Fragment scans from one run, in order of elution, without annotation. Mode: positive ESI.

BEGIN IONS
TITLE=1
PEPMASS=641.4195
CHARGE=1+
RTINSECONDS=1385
549.3560 999
623.4079 234
563.3871 148
391.2845 129
624.4115 78
483.3096 70
581.3931 62
221.1533 58
329.0899 39
292.7884 37
377.2461 35
507.3270 35
550.3587 34
293.1008 33
545.3759 31
END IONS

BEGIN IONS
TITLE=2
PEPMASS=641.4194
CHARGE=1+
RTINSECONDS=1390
549.3568 999
623.4091 232
391.2843 211
563.3884 112
329.1004 63
550.3583 62
624.4143 58
221.1535 56
447.9388 54
564.3934 54
377.2490 46
251.9662 46
292.9389 40
293.3413 37
581.6718 36
389.4734 35
292.8401 34
445.3786 31
296.2092 30
END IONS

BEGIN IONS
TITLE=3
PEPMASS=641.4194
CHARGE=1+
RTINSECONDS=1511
549.3558 999
623.4076 265
563.3858 219
624.4104 133
391.2826 126
323.1986 91
221.1536 90
581.3989 77
531.3463 58
483.3091 56
564.3864 48
250.1838 40
377.2434 38
247.1487 38
256.1352 38
292.9586 38
507.3200 36
418.9963 36
454.6579 35
573.3796 34
538.1738 32
235.8699 32
612.5065 32
532.4827 31
331.2318 30
END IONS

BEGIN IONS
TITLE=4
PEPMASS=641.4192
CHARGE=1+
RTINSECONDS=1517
549.3563 999
623.4069 279
563.3856 254
391.2836 203
323.1989 96
221.1528 92
624.4116 86
251.9449 75
581.4017 72
550.3621 69
199.0684 58
256.1597 57
448.4220 51
375.0015 48
297.8102 46
292.9359 46
297.1631 45
419.3127 45
210.1638 44
261.0505 44
529.2333 43
533.2360 42
289.1960 42
391.7091 40
167.0117 38
252.0042 38
203.7785 36
208.1706 36
END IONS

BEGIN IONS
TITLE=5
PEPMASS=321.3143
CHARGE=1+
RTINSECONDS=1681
303.3039 999
251.9520 52
163.1477 49
256.1963 45
223.0205 42
108.8960 41
198.8484 41
199.0729 41
96.9387 40
251.0581 40
103.0207 38
292.9580 37
104.8739 37
290.9970 37
147.0794 37
317.2778 36
274.8543 35
189.9366 34
90.8720 34
94.0014 32
END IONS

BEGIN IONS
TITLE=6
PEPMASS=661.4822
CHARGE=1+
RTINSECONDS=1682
643.4703 999
569.4332 510
359.2576 346
391.2827 250
587.4412 186
361.2721 163
644.4764 156
551.4224 143
645.0007 141
256.2550 109
267.2104 105
285.2209 88
283.2050 82
251.9510 82
570.4316 80
539.3701 71
472.9607 64
447.9264 61
356.7842 60
293.0197 56
647.7225 55
586.9618 55
293.0452 54
293.1912 54
364.2390 54
191.8676 50
548.7294 50
256.2829 50
END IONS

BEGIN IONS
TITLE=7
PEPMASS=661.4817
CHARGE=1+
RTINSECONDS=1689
643.4700 999
569.4337 529
359.2570 276
391.2833 173
285.2204 162
361.2746 143
267.2093 140
551.4247 139
644.4728 131
645.0312 120
283.2046 105
587.4434 89
591.4028 88
625.4570 77
472.9577 67
447.9353 65
329.1000 62
256.2587 62
447.1532 62
585.3419 57
315.9153 54
292.8962 51
386.1141 51
293.1821 50
223.8894 50
580.8647 50
481.5606 49
292.8220 49
352.7915 48
460.3111 48
250.1573 47
349.9203 46
277.0534 43
END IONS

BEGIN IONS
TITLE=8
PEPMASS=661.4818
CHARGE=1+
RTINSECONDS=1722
643.4703 999
569.4333 634
359.2573 358
551.4250 199
391.2845 197
587.4402 162
285.2211 134
267.2107 125
645.0197 117
361.2737 110
591.4020 110
644.4785 100
292.9707 95
256.2582 75
265.1942 72
199.0813 71
281.1899 67
538.1335 65
573.5519 65
256.3073 63
447.9231 62
329.0919 62
301.7444 61
357.2428 61
281.3406 59
335.4011 58
314.8834 57
287.2196 56
475.0411 56
294.3675 56
578.0604 55
382.3366 55
228.9465 54
418.8227 51
256.2747 51
357.7945 49
END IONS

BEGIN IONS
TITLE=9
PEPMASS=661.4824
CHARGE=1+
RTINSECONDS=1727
643.4706 999
569.4341 486
359.2574 290
391.2840 154
551.4210 147
267.2104 138
587.4440 129
361.2735 128
645.0276 97
591.4029 88
644.4752 83
447.9338 80
285.2198 79
283.2058 74
256.2511 73
256.2368 68
269.2246 66
329.0943 61
418.9836 57
292.7560 53
357.2432 53
414.8937 52
324.6547 52
251.9648 51
256.2934 49
653.0354 49
383.2606 48
413.2909 47
550.5845 47
256.3195 47
320.1723 46
292.7047 45
219.9736 45
304.0490 44
242.9879 44
287.0133 41
END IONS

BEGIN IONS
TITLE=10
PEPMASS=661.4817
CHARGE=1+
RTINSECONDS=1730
643.4702 999
569.4333 520
359.2571 390
391.2840 218
267.2097 187
285.2212 146
645.0223 137
551.4221 135
644.4745 130
361.2733 118
251.9628 100
447.9354 98
587.4437 97
256.2330 83
539.3718 75
591.4045 67
329.0943 66
199.0830 66
551.3722 61
293.1106 61
269.2262 60
252.2192 54
334.2169 53
179.1604 53
472.0315 52
256.2845 52
217.1595 51
319.9867 50
222.2710 50
425.6552 50
220.8210 45
END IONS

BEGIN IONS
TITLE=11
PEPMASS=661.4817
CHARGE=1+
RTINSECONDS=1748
643.4706 999
569.4334 437
359.2570 409
644.4730 393
285.2208 169
391.2840 164
587.4449 163
361.2726 159
570.4367 156
267.2099 152
591.4049 112
283.2044 110
447.9440 106
645.0358 103
551.3694 91
551.4256 90
256.1938 87
269.2261 80
292.9764 79
360.2595 77
199.0844 75
616.4042 74
329.1003 72
265.1953 68
184.0532 64
256.2153 62
256.1184 61
293.0122 59
479.3543 57
605.1282 57
256.1720 56
375.9610 56
588.4467 56
350.7868 55
186.1636 54
293.0651 53
END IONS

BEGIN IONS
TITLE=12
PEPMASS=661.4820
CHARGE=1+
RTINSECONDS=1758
643.4699 999
359.2570 474
569.4332 441
644.4744 399
570.4371 215
285.2199 195
267.2106 179
361.2717 173
587.4447 126
645.0272 121
418.9850 96
525.3570 89
256.0965 86
361.4037 83
329.0966 78
617.7949 77
335.8856 74
409.2665 72
592.4102 71
593.8619 70
336.0642 68
263.1788 66
256.2582 65
621.4062 65
425.1277 63
384.6637 59
308.3533 58
198.8637 58
286.8344 58
199.0798 57
426.9091 56
301.7301 55
232.9010 54
END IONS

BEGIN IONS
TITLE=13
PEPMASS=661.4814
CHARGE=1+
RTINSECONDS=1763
643.4697 999
642.4212 786
569.4334 515
359.2578 260
391.2838 191
285.2206 169
582.3987 165
361.2707 130
551.4189 125
645.0350 121
447.9413 113
292.9602 112
267.2107 98
472.9843 98
644.4740 89
357.2414 87
604.9114 85
283.2043 83
256.2128 77
461.1147 75
591.4052 74
479.0274 73
293.2279 70
599.6224 70
256.1108 68
388.6962 68
443.3349 67
596.5702 66
287.2363 66
639.3883 65
331.2414 64
432.4540 64
293.0048 62
293.1562 60
283.8002 58
256.1938 57
END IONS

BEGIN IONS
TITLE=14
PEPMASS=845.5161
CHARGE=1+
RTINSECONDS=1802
543.2913 999
544.2948 273
618.5137 130
391.2825 45
645.0530 31
END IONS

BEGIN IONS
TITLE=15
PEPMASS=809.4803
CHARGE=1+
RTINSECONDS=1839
517.2753 999
533.2702 639
518.2787 228
534.2733 170
END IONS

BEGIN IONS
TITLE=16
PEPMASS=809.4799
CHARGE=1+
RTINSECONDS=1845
517.2756 999
533.2705 787
518.2789 247
534.2737 184
END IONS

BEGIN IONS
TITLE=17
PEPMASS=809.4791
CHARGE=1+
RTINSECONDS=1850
517.2760 999
533.2709 714
518.2793 234
534.2739 167
699.4069 34
END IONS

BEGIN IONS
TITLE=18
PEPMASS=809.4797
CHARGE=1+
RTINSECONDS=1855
517.2759 999
533.2708 543
518.2794 231
534.2741 127
END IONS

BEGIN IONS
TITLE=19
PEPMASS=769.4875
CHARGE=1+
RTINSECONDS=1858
607.4333 999
751.4750 179
733.4634 105
715.4524 68
589.4229 49
697.4461 36
608.4370 35
END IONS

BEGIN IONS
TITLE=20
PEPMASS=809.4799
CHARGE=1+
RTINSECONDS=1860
517.2755 999
533.2704 575
518.2789 237
534.2736 145
END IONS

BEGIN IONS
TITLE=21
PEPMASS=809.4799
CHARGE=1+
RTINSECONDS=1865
517.2758 999
533.2706 823
518.2789 286
534.2737 225
739.4000 45
519.2821 44
535.2761 37
END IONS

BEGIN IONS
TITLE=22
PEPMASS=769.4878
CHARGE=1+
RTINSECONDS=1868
607.4335 999
608.4373 237
751.4748 164
733.4647 95
715.4536 60
752.4774 45
589.4233 43
734.4696 31
END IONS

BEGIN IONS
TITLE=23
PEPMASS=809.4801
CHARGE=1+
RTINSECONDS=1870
517.2755 999
533.2703 845
518.2786 276
534.2734 223
519.2814 47
739.3989 34
END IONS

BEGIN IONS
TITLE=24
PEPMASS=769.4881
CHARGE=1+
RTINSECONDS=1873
607.4330 999
608.4370 265
751.4749 189
733.4639 97
715.4533 61
752.4770 49
589.4224 47
734.4681 36
END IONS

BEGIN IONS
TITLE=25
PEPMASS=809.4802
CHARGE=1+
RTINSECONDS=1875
517.2755 999
533.2704 607
518.2789 291
534.2736 179
519.2819 35
699.3677 30
END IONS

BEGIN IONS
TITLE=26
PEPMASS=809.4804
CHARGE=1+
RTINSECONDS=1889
517.2761 999
533.2709 895
518.2797 239
534.2740 190
699.3672 37
644.9997 34
END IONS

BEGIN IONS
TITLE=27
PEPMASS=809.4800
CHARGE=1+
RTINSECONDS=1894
533.2708 999
517.2762 782
534.2740 261
518.2791 208
647.4231 41
645.0361 40
447.9440 34
END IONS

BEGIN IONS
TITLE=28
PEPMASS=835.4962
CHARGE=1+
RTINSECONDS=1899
517.2758 999
533.2707 659
559.2855 310
543.2915 280
518.2792 232
534.2726 130
560.2883 91
544.2952 79
447.9429 39
645.0356 38
472.9708 34
329.1009 34
256.1356 32
373.7076 31
790.1532 31
END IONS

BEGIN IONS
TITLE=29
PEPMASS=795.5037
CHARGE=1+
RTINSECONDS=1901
633.4493 999
777.4905 178
634.4512 119
759.4815 99
645.0198 72
447.9330 63
615.4396 61
228.8746 44
745.6751 41
335.3880 39
329.0940 39
391.2849 39
734.5655 38
292.9414 38
292.9965 36
256.1745 35
585.2653 34
792.5399 34
256.0804 33
580.0225 33
491.7459 32
704.9144 31
691.4886 30
END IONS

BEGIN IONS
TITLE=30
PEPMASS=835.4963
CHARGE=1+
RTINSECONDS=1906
517.2759 999
533.2712 730
543.2912 336
559.2865 265
518.2795 226
534.2744 178
560.2902 65
544.2924 65
447.9164 39
644.9960 36
802.5800 35
673.4435 33
725.4188 30
END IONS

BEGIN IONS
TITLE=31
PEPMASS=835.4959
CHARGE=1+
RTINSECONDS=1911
517.2758 999
533.2708 386
559.2868 295
543.2913 234
518.2789 216
534.2741 103
560.2888 82
544.2943 39
765.4172 34
645.0275 32
END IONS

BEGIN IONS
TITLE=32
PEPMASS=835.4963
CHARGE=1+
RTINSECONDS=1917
517.2756 999
533.2707 421
559.2862 274
543.2914 236
518.2794 228
534.2735 95
560.2888 74
544.2939 48
765.4154 41
END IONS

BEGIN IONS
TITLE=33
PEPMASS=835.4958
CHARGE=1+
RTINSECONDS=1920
517.2761 999
533.2711 770
543.2921 410
559.2865 285
518.2798 236
534.2739 161
544.2953 92
560.2899 84
765.4147 61
766.4163 39
685.3897 33
END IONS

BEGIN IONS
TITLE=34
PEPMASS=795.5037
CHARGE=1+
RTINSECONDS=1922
633.4498 999
777.4894 140
759.4799 116
634.4526 78
741.4697 76
645.0140 40
447.9269 37
END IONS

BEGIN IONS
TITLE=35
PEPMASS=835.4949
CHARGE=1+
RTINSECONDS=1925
533.2711 999
517.2760 745
543.2913 542
534.2746 232
559.2865 205
518.2790 192
544.2950 150
560.2884 60
645.0141 47
673.4420 41
765.4194 32
802.5739 31
447.9291 31
END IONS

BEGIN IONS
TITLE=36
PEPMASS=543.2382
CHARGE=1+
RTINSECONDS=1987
511.2118 999
512.2150 309
483.2165 79
496.1900 77
482.2072 64
447.9372 42
472.9351 38
199.0834 37
251.9654 36
351.8380 31
END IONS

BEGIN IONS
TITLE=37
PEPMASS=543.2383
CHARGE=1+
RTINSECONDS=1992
511.2123 999
512.2159 312
496.1889 100
483.2183 68
482.2097 42
END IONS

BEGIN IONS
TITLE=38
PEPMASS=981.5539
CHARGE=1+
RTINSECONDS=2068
679.3304 999
705.3457 348
680.3337 290
819.5021 114
706.3490 107
517.2782 76
820.5047 51
END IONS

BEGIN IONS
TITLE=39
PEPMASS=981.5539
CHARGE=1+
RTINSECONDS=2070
679.3305 999
705.3459 374
680.3340 329
706.3492 130
819.5023 106
517.2783 74
681.3364 67
820.5065 51
END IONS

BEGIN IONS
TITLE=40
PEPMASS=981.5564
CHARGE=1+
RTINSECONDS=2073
679.3303 999
705.3456 374
680.3336 290
706.3492 115
819.5021 107
517.2781 80
820.5055 52
543.2937 32
END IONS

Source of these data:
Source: Laminaria hyperborea
MS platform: LTQ Orbitrap
Extract: ethyl acetate
Material: seaweed tissue extract
Data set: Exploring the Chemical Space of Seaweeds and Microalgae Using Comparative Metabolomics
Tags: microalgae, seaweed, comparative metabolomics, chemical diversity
